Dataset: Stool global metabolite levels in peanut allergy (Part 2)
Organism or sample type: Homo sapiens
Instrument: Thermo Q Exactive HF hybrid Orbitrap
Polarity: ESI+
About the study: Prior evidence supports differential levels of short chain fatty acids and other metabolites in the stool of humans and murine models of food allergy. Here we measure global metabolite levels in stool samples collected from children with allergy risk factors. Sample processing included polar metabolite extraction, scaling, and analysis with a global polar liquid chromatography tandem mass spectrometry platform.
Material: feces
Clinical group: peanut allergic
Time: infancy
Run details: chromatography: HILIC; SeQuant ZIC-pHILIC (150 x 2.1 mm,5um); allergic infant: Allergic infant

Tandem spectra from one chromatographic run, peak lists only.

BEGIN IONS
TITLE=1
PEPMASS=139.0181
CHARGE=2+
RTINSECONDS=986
56.9657 999
154.1571 222
154.1739 216
78.6554 202
121.7854 195
78.6504 182
82.1970 177
75.2998 175
82.2120 171
107.8746 170
END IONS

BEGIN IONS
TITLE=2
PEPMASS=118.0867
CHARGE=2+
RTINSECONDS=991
72.0814 999
55.0551 372
101.0601 329
82.1507 127
75.3063 111
58.9342 101
78.5150 100
72.2039 100
78.7013 97
78.6202 88
END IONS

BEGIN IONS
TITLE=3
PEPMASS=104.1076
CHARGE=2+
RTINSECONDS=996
104.1076 999
60.0817 213
87.0448 33
58.0661 28
86.0608 14
69.0343 10
59.0738 10
77.9433 8
END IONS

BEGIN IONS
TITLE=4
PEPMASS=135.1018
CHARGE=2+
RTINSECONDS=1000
73.0656 999
77.7883 149
81.3823 139
85.0673 137
85.1259 136
77.8804 132
107.8821 128
74.5095 126
81.2164 126
77.7780 124
END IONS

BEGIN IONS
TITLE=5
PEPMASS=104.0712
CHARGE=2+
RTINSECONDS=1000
60.0817 999
87.0448 216
58.0659 163
86.0608 92
69.0344 32
END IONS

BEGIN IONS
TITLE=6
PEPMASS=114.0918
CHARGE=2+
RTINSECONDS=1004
114.0918 999
79.0548 99
69.0708 64
96.0813 56
72.0653 17
78.5658 17
75.2570 16
55.0552 15
64.4143 15
72.0693 15
END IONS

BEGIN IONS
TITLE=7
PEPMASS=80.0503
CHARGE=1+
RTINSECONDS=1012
80.0503 999
53.0395 17
END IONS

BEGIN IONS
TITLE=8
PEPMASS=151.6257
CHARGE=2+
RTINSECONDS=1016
151.6257 999
58.0660 323
59.0738 290
128.6230 64
84.0815 43
114.1282 41
60.0815 35
74.0609 17
72.0820 14
153.9169 13
END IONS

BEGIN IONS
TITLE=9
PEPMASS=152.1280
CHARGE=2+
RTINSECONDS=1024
152.1275 999
58.0661 363
73.0657 283
59.0739 275
135.1018 138
59.0695 54
89.0604 50
60.0775 44
59.0502 41
86.3497 39
END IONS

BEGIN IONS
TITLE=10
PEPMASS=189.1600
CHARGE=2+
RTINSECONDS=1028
189.1599 999
84.0815 823
130.0865 699
60.0817 345
67.0550 50
56.0504 31
144.1385 17
78.2684 17
END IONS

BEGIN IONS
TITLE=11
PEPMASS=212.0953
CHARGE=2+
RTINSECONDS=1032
212.0953 999
58.0660 55
72.0816 45
123.0112 41
90.0920 32
88.0762 14
59.0500 12
168.0693 10
70.0659 7
END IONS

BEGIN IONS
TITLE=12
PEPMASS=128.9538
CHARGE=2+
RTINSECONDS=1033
128.9538 999
62.9826 210
96.2182 57
78.4349 46
66.5569 43
85.7512 41
86.3552 40
70.6887 39
132.0082 37
71.9754 36
END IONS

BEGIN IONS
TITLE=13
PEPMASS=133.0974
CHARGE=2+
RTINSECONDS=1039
70.0660 999
116.0711 456
115.0878 55
153.9859 53
107.8756 43
75.2855 42
77.8467 41
85.9148 40
78.5442 39
82.0731 38
END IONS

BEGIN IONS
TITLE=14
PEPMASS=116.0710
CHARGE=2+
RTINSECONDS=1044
70.0659 999
116.0710 277
END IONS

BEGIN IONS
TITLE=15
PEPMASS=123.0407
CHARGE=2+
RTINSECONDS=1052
100.0248 999
118.0353 293
82.0144 268
85.7357 101
75.1458 86
80.0502 82
69.1977 77
78.4466 75
78.6497 75
78.5977 74
END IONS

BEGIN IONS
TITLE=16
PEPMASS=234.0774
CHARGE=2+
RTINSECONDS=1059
234.0771 999
144.9932 754
112.0738 173
217.1067 114
78.6262 59
96.2230 48
85.8087 42
107.8734 38
85.9361 38
75.2094 38
END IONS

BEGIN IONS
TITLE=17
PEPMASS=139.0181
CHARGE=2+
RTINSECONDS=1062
56.9657 999
96.2179 202
77.9380 187
85.8761 185
75.1028 183
154.0020 179
78.5710 176
81.9823 165
153.9866 163
75.3924 163
END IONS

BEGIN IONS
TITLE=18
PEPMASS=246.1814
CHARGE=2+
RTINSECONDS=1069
246.1814 999
72.0816 684
229.1551 530
158.0812 387
175.1080 213
78.5192 33
140.0710 31
112.0395 31
86.3547 26
101.0240 25
END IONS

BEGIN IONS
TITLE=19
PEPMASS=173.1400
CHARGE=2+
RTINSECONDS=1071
173.1398 999
156.1134 413
114.0919 394
113.1077 157
72.0816 128
115.0863 81
78.4502 31
78.4746 30
131.1183 30
75.2491 29
END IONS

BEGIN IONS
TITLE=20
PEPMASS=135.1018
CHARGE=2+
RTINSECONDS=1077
73.0656 999
96.2124 138
121.7695 116
71.9722 116
131.8597 112
89.3323 107
89.7391 106
78.3460 105
81.8684 97
81.8739 97
END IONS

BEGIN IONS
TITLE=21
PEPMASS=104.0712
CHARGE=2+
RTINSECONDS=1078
87.0447 999
60.0816 788
86.0607 406
87.1003 298
58.0660 163
77.8090 149
104.0712 144
69.0342 128
77.9333 123
97.9389 120
END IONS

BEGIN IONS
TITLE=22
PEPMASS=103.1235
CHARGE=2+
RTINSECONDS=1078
86.0971 999
86.0604 140
69.0706 83
78.1092 35
107.8654 33
121.7740 32
77.9325 30
78.1573 30
81.6695 28
58.9277 26
END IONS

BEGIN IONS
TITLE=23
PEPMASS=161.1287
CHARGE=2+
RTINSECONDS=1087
130.0865 999
84.0815 710
70.0660 700
72.0816 383
161.1289 283
144.1022 207
77.9378 28
138.5531 28
75.0456 26
153.8528 26
END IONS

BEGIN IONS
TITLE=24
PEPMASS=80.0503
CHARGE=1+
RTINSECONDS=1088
80.0503 999
53.0395 15
END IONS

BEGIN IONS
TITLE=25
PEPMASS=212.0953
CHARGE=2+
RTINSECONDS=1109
212.0953 999
72.0816 46
58.0661 45
123.0115 32
90.0920 30
88.0764 12
168.0693 10
END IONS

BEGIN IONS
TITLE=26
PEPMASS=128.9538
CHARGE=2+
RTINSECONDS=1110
128.9538 999
62.9826 237
78.4107 46
78.4164 44
72.0182 39
75.1126 36
75.1177 33
78.4214 33
78.4902 32
75.1822 30
END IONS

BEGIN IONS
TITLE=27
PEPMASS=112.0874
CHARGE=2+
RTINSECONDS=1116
95.0610 999
112.0873 343
83.0611 81
68.0503 77
END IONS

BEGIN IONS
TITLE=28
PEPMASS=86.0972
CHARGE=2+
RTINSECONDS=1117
86.0971 999
69.0704 63
69.0343 18
78.3723 10
78.2473 10
64.4116 10
74.9691 10
71.8690 10
68.9995 10
75.0247 10
END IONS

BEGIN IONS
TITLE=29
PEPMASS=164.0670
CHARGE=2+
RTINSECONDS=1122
100.0249 999
118.0351 320
82.0145 245
123.0405 133
78.1404 34
141.0507 33
123.0557 32
71.7664 32
85.4080 25
89.4228 24
END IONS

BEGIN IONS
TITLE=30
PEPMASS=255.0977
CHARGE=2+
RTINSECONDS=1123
123.0556 999
80.0502 58
133.0493 55
106.0295 33
END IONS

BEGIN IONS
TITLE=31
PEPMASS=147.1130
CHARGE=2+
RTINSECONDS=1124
70.0660 999
130.0866 582
78.2583 73
78.2315 70
85.3490 69
153.3389 68
71.7232 61
86.3601 59
74.8285 59
166.3850 57
END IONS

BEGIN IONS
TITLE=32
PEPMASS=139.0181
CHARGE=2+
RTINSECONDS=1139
56.9657 999
77.8078 197
85.1391 190
93.4400 158
86.3653 157
77.8250 153
132.2378 153
74.6423 144
77.8891 140
94.1017 137
END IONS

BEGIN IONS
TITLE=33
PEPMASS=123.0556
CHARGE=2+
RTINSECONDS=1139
123.0556 999
80.0502 287
100.0250 150
96.0450 60
106.0291 59
78.0347 55
118.0352 37
82.0145 22
107.8818 14
78.3413 13
END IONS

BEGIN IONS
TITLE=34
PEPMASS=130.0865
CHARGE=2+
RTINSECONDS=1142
84.0815 999
130.0865 599
70.0659 277
56.0504 21
END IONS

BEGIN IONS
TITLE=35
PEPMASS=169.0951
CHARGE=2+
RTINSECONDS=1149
169.0952 999
152.0707 628
134.0605 194
84.8381 73
84.9540 67
77.7255 65
81.2192 63
81.1902 62
77.7198 56
88.9455 55
END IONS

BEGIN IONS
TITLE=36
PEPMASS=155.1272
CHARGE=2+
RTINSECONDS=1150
90.0953 999
137.1037 495
155.1273 104
60.0574 49
72.0717 25
END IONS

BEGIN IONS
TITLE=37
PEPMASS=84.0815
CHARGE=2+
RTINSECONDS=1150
84.0815 999
56.0504 156
67.0553 17
86.3566 15
93.0372 15
77.9347 12
55.0550 11
77.5835 11
74.3141 10
71.2125 10
END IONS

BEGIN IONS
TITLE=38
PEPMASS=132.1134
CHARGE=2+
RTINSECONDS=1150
115.0870 999
98.0605 578
86.0970 506
72.0815 433
55.0554 82
152.9888 81
78.2132 72
74.9759 67
78.2331 65
96.2201 63
END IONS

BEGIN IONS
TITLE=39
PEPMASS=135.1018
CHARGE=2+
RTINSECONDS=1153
73.0655 999
72.3830 217
72.3570 212
78.7062 199
77.9415 196
107.8805 192
75.4956 184
104.0628 180
78.8130 175
78.7678 169
END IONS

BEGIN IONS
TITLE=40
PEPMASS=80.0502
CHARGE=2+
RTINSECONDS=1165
80.0502 999
53.0395 15
END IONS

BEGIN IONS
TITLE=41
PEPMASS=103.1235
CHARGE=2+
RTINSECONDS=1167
86.0971 999
69.0708 107
75.1506 30
72.0492 29
78.4519 27
86.3576 26
75.1460 26
81.9051 25
75.1160 25
85.7479 24
END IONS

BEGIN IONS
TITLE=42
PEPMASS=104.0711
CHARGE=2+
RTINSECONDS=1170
87.0450 999
87.1005 460
60.0818 258
86.0607 226
58.0660 203
104.0716 171
58.9290 164
72.2783 160
54.1209 160
75.3891 148
END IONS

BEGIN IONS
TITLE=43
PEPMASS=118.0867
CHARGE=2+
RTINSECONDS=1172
72.0817 999
55.0552 184
101.0603 147
78.4358 125
78.2694 113
85.7274 108
132.0713 107
78.4116 105
85.6997 102
75.1065 100
END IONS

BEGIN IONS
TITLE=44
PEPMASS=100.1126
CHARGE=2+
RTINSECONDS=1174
83.0862 999
55.0551 617
100.1125 404
56.0505 162
69.3240 56
78.5603 56
63.8885 55
107.8831 54
82.1685 53
78.6341 50
END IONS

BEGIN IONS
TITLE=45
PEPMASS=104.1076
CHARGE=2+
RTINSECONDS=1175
104.1075 999
87.0448 605
87.1006 363
86.0610 327
58.0661 251
69.0342 115
60.0817 110
75.3539 103
72.2001 93
78.6689 93
END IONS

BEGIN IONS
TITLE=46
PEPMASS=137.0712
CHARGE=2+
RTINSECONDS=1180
137.0711 999
94.0657 165
110.0606 48
90.0950 40
96.0450 33
92.0500 30
93.0581 10
107.8818 10
77.8468 9
78.6480 9
END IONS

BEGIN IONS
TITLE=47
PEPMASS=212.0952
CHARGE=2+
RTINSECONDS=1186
212.0952 999
58.0660 57
72.0814 40
123.0112 35
90.0919 25
88.0763 13
168.0686 11
59.0500 11
END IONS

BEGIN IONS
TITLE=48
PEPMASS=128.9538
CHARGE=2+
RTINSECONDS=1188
128.9537 999
62.9825 226
84.7470 43
84.8460 43
64.4097 35
84.0813 33
77.6261 33
84.7776 32
81.0231 32
132.0777 32
END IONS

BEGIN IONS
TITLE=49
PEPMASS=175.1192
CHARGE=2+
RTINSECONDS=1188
175.1191 999
70.0659 692
60.0565 263
116.0709 246
158.0929 101
130.0973 85
157.1087 27
78.0183 24
78.0135 21
81.5521 20
END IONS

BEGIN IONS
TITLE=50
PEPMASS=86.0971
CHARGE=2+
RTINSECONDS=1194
86.0972 999
69.0707 56
75.1357 10
75.1730 10
69.1136 10
72.0756 9
75.2007 9
78.4790 8
78.4335 8
78.5770 8
END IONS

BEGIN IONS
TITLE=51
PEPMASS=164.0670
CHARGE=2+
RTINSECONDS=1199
100.0250 999
118.0352 344
82.0145 248
123.0406 111
141.0509 37
81.6462 31
78.1325 27
78.0891 26
103.3120 23
77.8410 22
END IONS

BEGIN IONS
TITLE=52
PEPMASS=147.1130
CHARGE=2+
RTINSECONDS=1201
84.0816 999
130.0866 482
78.7141 90
96.2233 81
154.1358 81
107.8742 80
75.4026 80
72.2911 79
78.6522 77
86.0224 75
END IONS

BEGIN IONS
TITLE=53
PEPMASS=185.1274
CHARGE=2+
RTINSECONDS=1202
185.1272 999
75.0764 748
64.0509 302
122.0845 230
167.1032 125
138.1053 106
78.4975 27
75.1657 26
107.8783 24
82.0250 23
END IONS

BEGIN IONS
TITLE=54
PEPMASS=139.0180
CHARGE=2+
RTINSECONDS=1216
56.9657 999
58.9368 226
78.2442 192
85.4832 191
78.0061 180
78.1654 169
107.8756 167
72.8504 166
89.6069 166
54.1275 163
END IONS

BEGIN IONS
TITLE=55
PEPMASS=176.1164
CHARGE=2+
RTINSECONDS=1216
71.0692 999
70.0659 771
60.0565 536
117.0744 446
159.0963 281
131.1016 180
116.0709 164
61.0598 98
61.0535 92
158.1121 58
END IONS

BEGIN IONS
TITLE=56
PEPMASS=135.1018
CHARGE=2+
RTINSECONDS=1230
73.0656 999
78.8193 187
121.7872 167
72.3862 155
75.5000 154
78.8808 151
78.7813 151
86.1434 148
75.5389 146
78.8603 141
END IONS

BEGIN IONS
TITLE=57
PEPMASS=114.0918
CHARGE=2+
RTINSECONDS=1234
114.0917 999
79.0548 83
69.0706 60
96.0813 48
68.0505 16
72.3804 14
78.8116 12
72.3860 12
97.0659 12
72.4120 11
END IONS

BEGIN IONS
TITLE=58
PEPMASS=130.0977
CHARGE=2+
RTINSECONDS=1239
70.0659 999
130.0971 185
112.0874 156
84.0815 55
78.7183 48
121.7815 45
77.9384 39
78.6676 37
71.0502 36
60.0564 35
END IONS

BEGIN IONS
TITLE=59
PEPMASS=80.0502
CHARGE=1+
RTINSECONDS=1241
80.0502 999
53.0395 15
END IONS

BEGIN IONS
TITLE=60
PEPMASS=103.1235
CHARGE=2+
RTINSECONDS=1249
86.0971 999
69.0709 78
121.7959 27
78.6501 25
75.2940 24
78.5771 22
72.1891 22
86.3688 21
78.5187 21
85.9655 21
END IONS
